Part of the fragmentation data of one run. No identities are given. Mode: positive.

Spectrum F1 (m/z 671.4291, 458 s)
# Ion m/z,I(rel) %
671.4301,100.0
311.2954,15.5
669.4405,10.9
668.4391,8.4
668.9514,8.4
133.0871,7.8
312.2969,6.7
89.0598,6.2
309.2702,6.1
667.9100,5.2
177.1143,4.4
283.2624,4.2
243.1553,4.1
660.9412,4.0
117.0900,3.5
221.1353,3.5
319.2228,3.2
483.3538,3.0
199.1286,2.9
667.4418,2.8
530.3057,2.5
441.2441,2.5
184.0720,2.4
227.1278,2.4
134.0916,2.3
298.2754,2.3
397.2163,2.3
481.3417,2.3
441.2748,2.2

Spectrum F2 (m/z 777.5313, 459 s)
# Ion m/z,I(rel) %
777.5336,100.0
775.5037,16.3
775.9985,15.2
309.2769,4.9
774.4891,3.3
283.2652,1.8
773.9882,1.6
133.0903,1.5
773.4810,1.5
774.9937,1.4
199.1339,1.4
311.2914,1.3
774.9725,1.3
774.5598,1.0
775.4280,1.0
493.2610,1.0
177.1113,0.9
215.1257,0.9
539.3705,0.9
136.1215,0.8
545.2845,0.8
766.4821,0.8
312.3002,0.8
245.1427,0.8
310.2863,0.8
486.2511,0.8
775.8185,0.7
123.1168,0.7
89.0601,0.7
259.1541,0.7
455.2548,0.7
736.9907,0.7
85.1010,0.6
146.0867,0.6
418.9378,0.6
308.2622,0.6

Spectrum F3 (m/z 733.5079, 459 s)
# Ion m/z,I(rel) %
733.5073,100.0
731.4711,13.6
309.2800,9.9
731.9730,7.2
199.1322,4.9
730.4630,4.6
729.7922,3.9
729.9379,2.5
311.2872,2.5
89.0605,2.5
310.2790,2.4
730.1257,2.0
215.1292,2.0
184.0733,1.8
729.4534,1.7
133.0854,1.7
704.4591,1.6
311.3123,1.6
730.9818,1.4
729.6916,1.3
729.4030,1.3
730.9499,1.3
201.1095,1.3
720.4993,1.2
312.2964,1.2
283.2652,1.2
307.2607,1.2
121.0984,1.1
87.0429,1.1
209.1386,1.0
322.2499,1.0
347.2051,1.0
277.2197,1.0
239.1639,1.0
306.1707,1.0
714.4420,1.0

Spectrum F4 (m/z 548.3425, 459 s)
# Ion m/z,I(rel) %
548.3441,100.0
133.0853,10.6
309.2767,9.3
89.0613,7.0
545.4071,5.9
537.3513,4.9
545.8770,4.5
546.3719,4.5
241.1230,3.9
177.1128,3.8
537.8467,3.8
546.3457,3.6
503.3038,3.3
546.4183,3.2
283.2627,3.1
311.2957,3.1
134.0948,3.1
83.0834,3.0
183.2134,2.8
315.1737,2.8
331.1907,2.6
323.1858,2.5
221.1230,2.4
310.2845,2.4
144.0768,2.3
253.1691,2.3
305.1727,2.3
155.1083,2.2
297.1587,2.2
417.3398,2.1
421.2303,2.1

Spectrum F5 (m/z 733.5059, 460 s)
# Ion m/z,I(rel) %
733.5067,100.0
731.4783,19.2
731.9754,11.9
309.2776,8.6
729.7876,4.2
730.4694,3.7
730.9664,3.2
729.9516,2.5
215.1255,2.4
311.2904,1.9
310.2811,1.8
177.1119,1.8
199.1356,1.7
731.0132,1.6
283.2596,1.5
312.2934,1.5
449.2477,1.5
89.0601,1.3
321.2359,1.2
340.2567,1.2
729.4606,1.2
87.0452,1.2
730.1391,1.1
131.0802,1.1
571.3219,1.1
169.1199,1.1
547.3142,1.0
79.0525,1.0
730.4029,1.0
512.3298,0.9
137.0992,0.9
325.2741,0.9
97.0990,0.9
209.1291,0.9
373.2352,0.9
221.1397,0.8

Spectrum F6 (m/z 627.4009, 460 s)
# Ion m/z,I(rel) %
627.3999,100.0
311.2958,29.9
624.3907,13.0
312.2971,11.4
624.0364,10.1
625.4291,8.4
133.0825,8.0
624.9192,7.9
623.8869,6.0
283.2621,5.4
89.0576,4.8
177.1111,4.8
276.1602,4.4
151.1099,4.3
85.1006,3.7
309.2720,3.5
394.9641,3.2
573.4332,3.2
189.1121,3.1
212.1387,2.8
297.2946,2.8
439.3429,2.7
284.2606,2.6
443.3556,2.4
625.0397,2.4
265.1658,2.3
437.3595,2.3
616.4106,2.3
323.2481,2.2

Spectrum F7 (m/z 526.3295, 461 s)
# Ion m/z,I(rel) %
526.3306,100.0
523.3597,10.1
89.0594,9.0
523.8369,8.5
524.3578,7.3
246.1439,6.1
339.2808,5.5
201.1591,5.2
227.1303,4.9
515.8451,4.9
509.3757,4.9
166.0908,4.3
177.1130,3.8
262.1292,3.3
245.1324,3.1
303.2705,3.1
373.3096,3.1
523.5939,3.0
516.3488,2.9
150.1156,2.7
507.4148,2.7
283.2587,2.6
330.7385,2.5
151.1144,2.4
188.1040,2.4
396.3356,2.4
524.4529,2.4
232.1283,2.3
447.4113,2.3
308.0725,2.2
467.3530,2.2
159.0770,2.2
228.1282,2.2

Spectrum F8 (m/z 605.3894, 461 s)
# Ion m/z,I(rel) %
605.3896,100.0
602.4312,34.2
311.2926,16.5
603.4393,16.3
312.2971,7.0
603.3835,6.2
89.0596,5.1
133.0845,4.9
602.8746,3.7
177.1070,3.7
601.4294,3.5
85.0984,3.4
603.8738,3.4
310.3031,3.0
601.8721,2.9
185.1348,2.8
309.2780,2.8
323.3003,2.6
230.1565,2.4
137.1060,2.1
233.1266,2.0
200.1361,1.9
551.4011,1.9
413.2705,1.9
249.0467,1.8
395.3961,1.8
199.1102,1.7
412.2745,1.7
597.8719,1.7
226.1175,1.7
363.2053,1.7
387.2891,1.7
419.2284,1.7
290.2161,1.6
408.1398,1.6
601.3574,1.6

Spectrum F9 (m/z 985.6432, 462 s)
# Ion m/z,I(rel) %
985.6443,100.0
983.6824,8.9
981.6866,3.2
982.6868,2.1
981.6252,2.0
309.2822,1.1
311.2978,1.0
983.0944,1.0
145.0923,0.9
984.0943,0.9
215.1290,0.8
89.0566,0.8
684.3860,0.8
229.1453,0.7
287.1453,0.7
981.8981,0.7
133.0860,0.7
982.5507,0.7
731.4839,0.6
199.1397,0.6
81.0799,0.6
271.1520,0.5
665.4421,0.5
982.1393,0.5
177.1099,0.5
277.0976,0.5
320.2286,0.5
951.6592,0.5
239.1450,0.5
273.1329,0.5

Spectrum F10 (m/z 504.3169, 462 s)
# Ion m/z,I(rel) %
504.3193,100.0
501.8122,6.4
502.3785,5.8
493.8176,4.2
501.3091,3.9
501.3674,3.9
311.2078,3.6
156.1104,3.4
144.0718,3.3
93.0700,3.2
199.1253,3.1
457.2841,3.1
501.8573,3.0
89.0711,2.9
124.0810,2.9
297.1943,2.9
377.7640,2.9
232.1273,2.8
299.2936,2.8
161.0871,2.7
254.1376,2.7
337.3193,2.7
425.3649,2.7
132.0773,2.6
253.2135,2.6
266.1482,2.6
131.1043,2.5
155.0978,2.5
221.1557,2.5
240.1847,2.5
396.7672,2.5

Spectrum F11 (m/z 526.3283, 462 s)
# Ion m/z,I(rel) %
526.3313,100.0
523.3477,6.8
133.0860,6.0
177.1105,5.9
509.3823,5.2
311.2962,5.0
467.3563,4.8
144.0761,4.5
510.3817,4.4
524.3399,4.1
81.0702,3.8
507.4236,3.7
339.2886,3.5
298.2369,3.2
131.0840,3.1
459.4379,3.1
396.2735,3.0
121.0981,2.9
164.1022,2.7
178.1174,2.7
187.1500,2.7
227.1286,2.7
210.1136,2.6
199.1209,2.6
101.0252,2.5
376.3167,2.5
407.3287,2.5
463.2560,2.5
524.8131,2.5
523.6078,2.4
374.2487,2.3
485.3245,2.3
281.1735,2.2
326.1984,2.2
431.2831,2.2
117.0711,2.1

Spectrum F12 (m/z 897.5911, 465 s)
# Ion m/z,I(rel) %
897.5900,100.0
895.6326,11.6
893.5905,4.0
894.5759,3.1
894.6414,2.6
893.6417,1.9
311.2948,1.2
283.2610,1.1
895.5250,0.9
133.0844,0.7
894.1730,0.7
895.0788,0.7
309.2797,0.7
133.1027,0.7
892.5219,0.7
684.4462,0.7
445.2570,0.6
287.2136,0.6
309.1348,0.5
524.2917,0.5
521.2925,0.5
895.7468,0.5

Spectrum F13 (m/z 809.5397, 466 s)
# Ion m/z,I(rel) %
809.5386,100.0
807.5807,20.6
806.5314,3.1
805.4922,2.8
311.2940,2.7
184.0735,2.3
805.9959,1.7
309.2787,1.4
806.9847,1.2
805.6228,1.2
807.4586,1.0
495.2429,0.9
215.1261,0.9
133.0882,0.8
808.0327,0.8
179.1092,0.7
807.9803,0.7
169.1217,0.6
216.1235,0.6
243.1205,0.6

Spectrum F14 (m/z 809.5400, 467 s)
# Ion m/z,I(rel) %
809.5391,100.0
807.5779,19.3
805.5173,3.9
806.5241,3.7
311.2933,2.3
309.2865,1.5
184.0760,1.3
806.0091,1.2
807.9781,1.2
283.2631,1.0
215.1263,0.9
89.0578,0.9
307.2570,0.7
312.2955,0.6
133.0871,0.6
789.5503,0.6

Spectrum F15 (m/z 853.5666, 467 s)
# Ion m/z,I(rel) %
853.5657,100.0
851.6053,13.8
849.5515,10.2
850.5548,7.7
311.2952,2.7
309.2777,1.0
852.0242,1.0
95.0857,0.9
171.1364,0.9
109.0659,0.9
133.0826,0.9
227.1970,0.8
199.1335,0.8
851.6940,0.8
93.0686,0.7
851.0483,0.7
179.1004,0.7
144.0752,0.6
312.3126,0.6
523.2661,0.6
850.2222,0.6
243.1165,0.6
435.2188,0.6
223.9124,0.6
323.2616,0.6
178.1266,0.6
829.5198,0.6
283.2528,0.6
850.0278,0.6
192.9902,0.5
552.3058,0.5
151.0716,0.5
305.1552,0.5
599.3660,0.5
501.3326,0.5
622.4502,0.5

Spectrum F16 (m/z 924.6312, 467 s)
# Ion m/z,I(rel) %
924.6307,100.0
639.3569,2.9
921.6052,2.6
920.5884,2.3
311.2943,2.1
922.0286,1.7
922.6584,1.6
133.0889,1.5
922.5895,1.3
923.0673,1.0

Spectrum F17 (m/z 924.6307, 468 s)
# Ion m/z,I(rel) %
924.6305,100.0
921.6169,2.3
639.3544,1.8
311.2963,1.5
922.6229,1.5
923.0696,1.5
921.5560,1.3
921.6845,1.2
922.5917,1.2
227.2010,1.1
922.0605,1.1
920.6547,1.1
920.5624,1.0
922.0209,1.0

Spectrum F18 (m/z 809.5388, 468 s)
# Ion m/z,I(rel) %
809.5390,100.0
807.5806,21.0
806.5332,16.5
805.5302,12.3
311.2950,4.1
309.2778,3.5
184.0743,3.1
808.0114,2.1
806.0175,1.9
805.6005,1.7
312.2987,1.4
177.1151,1.4
747.5363,1.1
748.5296,1.0
133.0956,1.0
806.9977,0.9
310.2788,0.8
806.1318,0.8
807.0480,0.8
95.0857,0.8
788.5660,0.8
239.1486,0.7
807.4370,0.7
271.1144,0.7
117.0921,0.6
145.0838,0.6
215.1276,0.6

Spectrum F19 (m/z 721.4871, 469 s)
# Ion m/z,I(rel) %
721.4858,100.0
719.5283,25.2
718.4780,7.7
717.4827,3.5
309.2782,2.8
184.0704,2.0
311.2910,1.8
659.4690,1.5
556.4423,1.3
133.0835,1.2
177.1181,1.2
717.9474,1.1
117.0921,0.9
199.1317,0.9
215.1215,0.8
307.2709,0.8
310.2547,0.8
312.2953,0.8
349.1867,0.8
243.1115,0.8
556.3875,0.8

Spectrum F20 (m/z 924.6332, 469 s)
# Ion m/z,I(rel) %
924.6299,100.0
311.2946,2.9
922.5914,2.6
639.3586,2.5
921.6040,2.3
309.2756,2.2
920.6658,2.0
921.6548,1.8
921.9977,1.7
920.5853,1.7
922.6693,1.7
923.0753,1.4
227.1995,1.4
922.0870,1.3
921.0776,1.3
312.2992,1.1

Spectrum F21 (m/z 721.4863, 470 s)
# Ion m/z,I(rel) %
721.4859,100.0
719.5269,30.4
718.4763,15.4
717.4787,8.1
311.2916,6.0
718.5412,1.5
719.9514,1.5
718.9550,1.4
660.4645,1.2
659.4733,1.2
133.0840,1.1
309.2806,1.1
349.1830,1.1
103.0755,1.0
283.2649,0.9

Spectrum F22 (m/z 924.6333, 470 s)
# Ion m/z,I(rel) %
924.6315,100.0
921.6293,3.5
922.0225,3.2
920.5948,2.9
922.5706,2.4
920.6764,2.1
639.3649,2.0
311.2967,1.8
309.2751,1.6
227.2000,1.4
923.0897,1.3

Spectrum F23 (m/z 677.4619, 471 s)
# Ion m/z,I(rel) %
677.4603,100.0
675.4978,34.5
674.4528,24.0
673.4477,5.4
311.2931,2.9
312.3004,2.6
309.2729,2.5
615.4453,2.2
175.1331,1.9
215.1259,1.9
233.1746,1.9
675.9367,1.8
117.0965,1.7
672.4172,1.4
143.1036,1.2
262.1993,1.2
674.9280,1.2

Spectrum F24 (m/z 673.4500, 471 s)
# Ion m/z,I(rel) %
673.4493,100.0
671.4650,10.9
615.4421,10.0
670.4492,6.7
311.2910,5.9
669.4570,3.7
407.1893,3.6
283.2621,3.4
616.4460,3.2
312.3003,3.1
215.1316,2.5
525.3901,2.0
267.1506,1.8
670.9111,1.8
671.9305,1.7
657.4701,1.7
309.2728,1.6
669.9426,1.6
204.1556,1.4
670.5231,1.4
261.2430,1.3
425.3393,1.3
493.2799,1.3
587.9260,1.3
89.0614,1.2
572.6499,1.2
285.2772,1.2
531.3907,1.2
619.3996,1.2
151.1141,1.1
163.1136,1.1
375.1868,1.1
378.2250,1.1
389.1852,1.1
557.4103,1.1
101.0585,1.1

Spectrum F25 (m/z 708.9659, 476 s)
# Ion m/z,I(rel) %
705.5020,100.0
708.9653,88.9
706.5043,29.7
704.4993,8.6
705.9866,6.8
117.0888,5.6
177.1116,5.3
707.4483,5.2
89.0610,4.8
311.2929,3.1
707.0020,3.1

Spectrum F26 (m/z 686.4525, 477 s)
# Ion m/z,I(rel) %
686.4510,100.0
684.4695,13.5
683.9747,11.2
133.0851,4.6
311.2961,4.3
312.2944,3.9
89.0614,3.4
243.1544,2.5
177.1126,2.2
684.5494,1.9
683.4618,1.9
676.4656,1.6
313.3018,1.6
675.4688,1.6
155.0970,1.5
265.1728,1.5
683.5001,1.5
524.4702,1.4
683.4247,1.4
684.0502,1.2
109.0985,1.1
276.1584,1.1
83.0854,1.1
349.1859,1.1
339.3240,1.1
503.3161,1.0
566.8240,1.0
678.4456,1.0
413.2948,1.0
684.3494,0.9

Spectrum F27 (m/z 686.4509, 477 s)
# Ion m/z,I(rel) %
686.4491,100.0
684.4697,9.4
683.9715,8.7
133.0851,4.2
89.0607,3.4
675.9550,3.3
221.1389,3.0
199.1267,2.4
177.1185,2.0
653.9436,1.8
341.3408,1.8
265.1606,1.7
222.1471,1.7
683.4775,1.7
675.4575,1.6
676.4578,1.6
287.1793,1.4
313.3021,1.4
683.4234,1.4
117.0907,1.4
155.1012,1.3
185.1210,1.3
166.0884,1.2
276.1616,1.2
80.0556,1.1
298.1719,1.1
309.2729,1.1
111.1155,1.0
263.2379,1.0
215.1225,1.0
321.2391,1.0
419.2158,1.0
189.1094,1.0
339.3244,1.0

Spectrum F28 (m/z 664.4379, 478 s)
# Ion m/z,I(rel) %
664.4376,100.0
661.4775,73.0
660.4734,39.7
662.4747,22.8
661.9550,6.7
89.0601,5.4
133.0849,2.8
661.3854,2.2

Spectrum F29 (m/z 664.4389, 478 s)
# Ion m/z,I(rel) %
664.4367,100.0
661.4768,32.9
660.4750,18.0
662.4670,14.4
661.9557,11.5
177.1128,7.6
653.4449,4.0
133.0845,3.2
89.0587,3.1
221.1416,2.3
265.1673,2.0
337.3087,1.8
653.9476,1.8
283.2630,1.4
311.2907,1.3
254.1386,1.3
307.2612,1.3
232.1273,1.2
657.4261,1.2
631.9313,1.2
337.2614,1.2
117.0920,1.1
285.2590,1.1
336.2680,1.1
83.0826,1.0
309.2728,1.0
199.1255,1.0

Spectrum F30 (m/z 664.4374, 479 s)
# Ion m/z,I(rel) %
664.4370,100.0
661.9526,9.1
661.4798,8.1
662.4673,7.2
660.4782,6.0
133.0876,4.5
311.2957,3.0
653.4568,2.9
89.0566,2.3
661.4207,2.1
184.0725,1.9
377.2115,1.8
653.9403,1.7
654.4388,1.6
309.2825,1.5
337.3097,1.4
177.1122,1.3
283.2593,1.3
166.0867,1.3
117.0928,1.1
188.1034,1.1
191.1260,1.0
215.1264,1.0
341.3447,1.0
385.3610,0.9
115.0759,0.9
105.0733,0.9
97.0990,0.8
657.3883,0.8
455.2552,0.8

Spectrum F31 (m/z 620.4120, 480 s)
# Ion m/z,I(rel) %
620.4099,100.0
540.0059,27.1
558.0150,11.5
617.4526,9.9
477.9880,9.3
475.9937,9.2
393.9703,8.5
331.9518,7.1
618.4352,6.8
247.9319,6.6
245.9373,5.7
455.9846,5.5
413.9753,4.7
351.9601,4.4
287.9444,4.4
391.9742,4.4
285.9499,4.3
617.9301,4.3
415.9740,3.9
329.9578,3.9
269.9350,3.8
243.9401,3.7
609.9141,3.7
289.9421,3.6
311.9475,3.2
457.9874,3.1
274.9282,2.9
290.9248,2.9
609.4194,2.7
241.9431,2.6
227.9271,2.6
541.0126,2.5
267.9391,2.5
133.0845,2.5
411.9807,2.5
177.1119,2.4

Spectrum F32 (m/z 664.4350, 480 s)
# Ion m/z,I(rel) %
664.4362,100.0
662.4543,15.3
661.9576,9.6
661.4851,5.4
177.1111,4.7
661.4516,3.9
653.9395,3.1
653.4350,3.0
133.0838,2.9
660.4606,2.8
201.1097,2.2
336.2567,2.1
620.9158,2.1
298.1621,2.1
89.0598,2.0
311.2906,2.0
101.0605,1.9
199.1113,1.9
87.0426,1.9
124.0980,1.7
389.2125,1.7
309.2886,1.6
337.3065,1.6
135.1182,1.5
356.7495,1.5
564.9511,1.5
162.1354,1.4
262.1233,1.3
374.1830,1.3
654.4455,1.3
402.2906,1.2

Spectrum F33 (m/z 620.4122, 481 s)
# Ion m/z,I(rel) %
620.4097,100.0
540.0052,23.9
477.9910,10.3
475.9941,7.6
245.9353,7.2
393.9702,7.0
413.9779,6.6
558.0209,6.4
617.9325,6.2
455.9839,6.1
331.9555,5.7
247.9315,5.6
246.9177,5.5
289.9447,5.4
274.9322,5.1
329.9580,4.8
618.4329,4.8
351.9588,4.7
617.4402,4.0
309.9543,4.0
243.9400,3.9
290.9264,3.9
133.0840,3.8
267.9436,3.8
287.9483,3.5
204.9728,3.4
415.9752,3.4
411.9833,3.2
541.0065,3.2
269.9364,3.1
373.9611,2.8
248.9168,2.7
244.9259,2.5
288.9302,2.5
265.9422,2.2
349.9625,2.1

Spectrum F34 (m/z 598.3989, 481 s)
# Ion m/z,I(rel) %
598.3970,100.0
596.4200,3.9
595.9138,3.2
133.0861,3.0
89.0581,2.5
177.1119,2.3
587.4097,2.0
587.9048,1.8
155.1003,1.5
595.3967,1.2
221.1356,0.9
102.0667,0.8
254.1427,0.8
339.3222,0.8
377.2134,0.8
199.1262,0.8
314.2499,0.8
276.1622,0.7
461.2658,0.7
85.0942,0.7
472.7965,0.7
298.1657,0.7
534.1820,0.7
199.0934,0.6
277.1569,0.6
188.1020,0.6
425.3230,0.6
594.8884,0.6
153.1603,0.5
283.2128,0.5
331.1815,0.5
341.3341,0.5
525.2742,0.5
358.2700,0.5
591.3630,0.5

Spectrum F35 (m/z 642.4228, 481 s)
# Ion m/z,I(rel) %
642.4240,100.0
639.9446,6.8
640.4492,5.2
89.0581,4.1
133.0844,4.1
631.4260,2.9
631.9272,2.7
380.2725,2.1
640.4025,1.7
117.0934,1.6
166.0903,1.6
638.9032,1.6
188.0977,1.5
437.3698,1.3
97.1008,1.3
639.5325,1.3
249.2094,1.2
254.1447,1.2
471.3956,1.2
177.1127,1.2
632.4346,1.2
639.3787,1.2
298.1609,1.1
375.1968,1.1
286.2012,1.1
339.3259,1.1
483.7922,1.1
340.3251,1.1
144.0724,1.0
309.2719,1.0
402.7973,1.0
538.3185,1.0

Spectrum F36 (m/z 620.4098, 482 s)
# Ion m/z,I(rel) %
620.4103,100.0
540.0038,29.3
477.9883,17.2
245.9326,13.6
393.9702,12.8
247.9306,11.6
558.0178,10.1
475.9956,9.9
331.9539,8.7
455.9903,8.6
413.9732,8.6
541.0091,6.8
287.9473,6.8
329.9557,6.2
269.9326,6.1
618.4313,6.0
373.9643,5.9
267.9407,5.6
289.9410,5.6
243.9383,5.3
617.9297,5.2
351.9602,5.2
415.9712,5.2
285.9522,4.7
246.9206,4.5
309.9488,4.4
204.9760,4.4
290.9287,4.2
311.9478,3.7
292.9222,3.4
371.9703,3.2
274.9348,3.1
254.9233,3.1
353.9557,3.0
291.9402,3.0
457.9822,3.0

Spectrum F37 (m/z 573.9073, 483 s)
# Ion m/z,I(rel) %
571.4184,100.0
573.9100,22.1
133.0826,21.0
439.2524,15.0
177.1103,13.2
565.3885,12.7
188.1068,11.5
265.1629,11.3
298.1732,11.3
89.0629,9.4
254.1396,9.3
565.8928,8.5
276.1551,8.2
83.0884,7.7
572.3708,7.7
336.2479,7.4
135.0852,5.3
402.3040,5.3
419.2242,5.1
233.1113,5.0
371.2329,5.0
318.2082,4.9
197.1051,4.8
146.0962,4.5
325.2688,4.5
210.1148,4.4
562.9263,4.4
141.1804,4.3
403.3648,4.3
424.3721,4.3
292.2316,4.2
337.3079,4.2

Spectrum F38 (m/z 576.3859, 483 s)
# Ion m/z,I(rel) %
576.3846,100.0
573.9080,3.6
565.3934,2.9
89.0608,2.8
574.4081,2.6
133.0854,2.2
573.4314,1.8
221.1368,1.7
574.3605,1.7
177.1132,1.6
573.8723,1.5
339.3232,1.3
188.1092,1.2
166.1037,1.2
439.2515,1.1
439.7520,1.0
543.3802,1.0
358.7733,1.0
267.1780,0.9
254.1417,0.9
421.2380,0.9
573.3674,0.9
276.1516,0.8
566.9063,0.8
210.1125,0.8
343.2426,0.8
258.1835,0.8
336.2599,0.8
297.3149,0.7
565.8853,0.7
85.0985,0.7
102.0640,0.7
477.3356,0.7
574.8708,0.7
217.1982,0.6

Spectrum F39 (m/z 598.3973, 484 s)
# Ion m/z,I(rel) %
598.3965,100.0
596.4182,6.1
595.9169,3.0
596.8965,2.7
588.4073,1.9
595.3729,1.8
89.0563,1.8
133.0884,1.8
339.3257,1.5
554.3801,1.5
587.9111,1.5
151.1086,1.4
311.2920,1.3
353.2148,1.3
285.2714,1.2
289.1636,1.1
415.2444,1.1
439.2722,1.1
587.4078,1.1
596.5008,1.1
87.0481,1.0
111.0821,1.0

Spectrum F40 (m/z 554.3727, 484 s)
# Ion m/z,I(rel) %
554.3708,100.0
552.3904,3.4
543.8826,3.3
199.1232,2.6
133.0853,2.5
551.3813,1.9
177.1084,1.8
417.2417,1.7
166.0879,1.6
89.0625,1.4
97.0987,1.4
551.8934,1.2
521.3804,1.0
544.8931,1.0
417.7441,0.9
418.2382,0.9
538.4533,0.9
311.2913,0.9
415.0374,0.8
239.1430,0.8
127.1486,0.8
551.6528,0.8
197.2233,0.8
276.1579,0.8
551.4436,0.8
188.1019,0.7
321.0184,0.7
156.1031,0.7
419.2335,0.7
277.1746,0.7
496.4317,0.7
124.0788,0.7
